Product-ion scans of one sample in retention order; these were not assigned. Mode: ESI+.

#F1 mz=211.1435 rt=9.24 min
M/Z	Intensity (%)
118.9751	35.2
156.1579	63.0
183.1364	100.0

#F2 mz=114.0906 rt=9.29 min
M/Z	Intensity (%)
97.0195	25.7
114.0939	100.0

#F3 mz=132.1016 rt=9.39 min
M/Z	Intensity (%)
86.0960	56.8
103.9475	16.7
121.9642	100.0
122.0725	4.9

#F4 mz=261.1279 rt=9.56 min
M/Z	Intensity (%)
139.9872	20.7
185.1304	7.2
197.1504	27.1
261.1319	100.0

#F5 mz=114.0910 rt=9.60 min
M/Z	Intensity (%)
93.8208	13.4
96.0843	9.5
112.2020	4.0
114.0939	100.0

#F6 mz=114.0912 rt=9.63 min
M/Z	Intensity (%)
114.0307	10.3
114.0872	100.0

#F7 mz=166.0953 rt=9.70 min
M/Z	Intensity (%)
120.0778	17.2
123.0816	2.3
124.0803	24.7
125.0563	8.0
139.1247	17.8
148.0817	7.3
166.0973	100.0

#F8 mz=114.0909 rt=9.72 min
M/Z	Intensity (%)
113.0740	7.2
114.0913	100.0

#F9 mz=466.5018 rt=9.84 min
M/Z	Intensity (%)
89.8913	4.7
172.0307	4.7
184.8790	13.6
212.2164	12.8
236.2457	13.1
239.9772	6.8
242.2445	13.9
264.1597	14.7
370.0991	11.8
445.0031	13.4
449.0613	9.7
466.5021	100.0

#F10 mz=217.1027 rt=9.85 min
M/Z	Intensity (%)
170.8650	4.7
173.0257	21.4
174.9571	15.0
176.9488	37.2
201.1285	20.9
217.1050	100.0

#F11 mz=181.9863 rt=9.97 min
M/Z	Intensity (%)
90.9502	7.4
96.9718	14.8
97.9686	44.6
99.9536	6.6
113.9614	13.8
116.9717	6.4
131.9730	17.6
134.9641	7.3
139.9654	8.5
140.9388	9.0
140.9589	26.4
141.9223	11.5
141.9577	41.1
150.9663	8.0
155.9717	7.1
157.9745	8.7
158.9709	45.4
159.9217	6.9
159.9680	100.0
176.9841	9.3
177.9567	7.4
177.9816	18.2

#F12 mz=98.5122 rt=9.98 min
M/Z	Intensity (%)
87.0072	42.3
89.9411	10.1
90.9451	28.2
97.0075	100.0

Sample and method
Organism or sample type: Staphylococcus epidermidis
MS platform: maXis
This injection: medium: Tryptic Soy Broth; extract: methanol; material: bacterial culture supernatant extract; setting: healthy human skin isolate
Dataset: Staphylococcus healthy skin isolates
MassIVE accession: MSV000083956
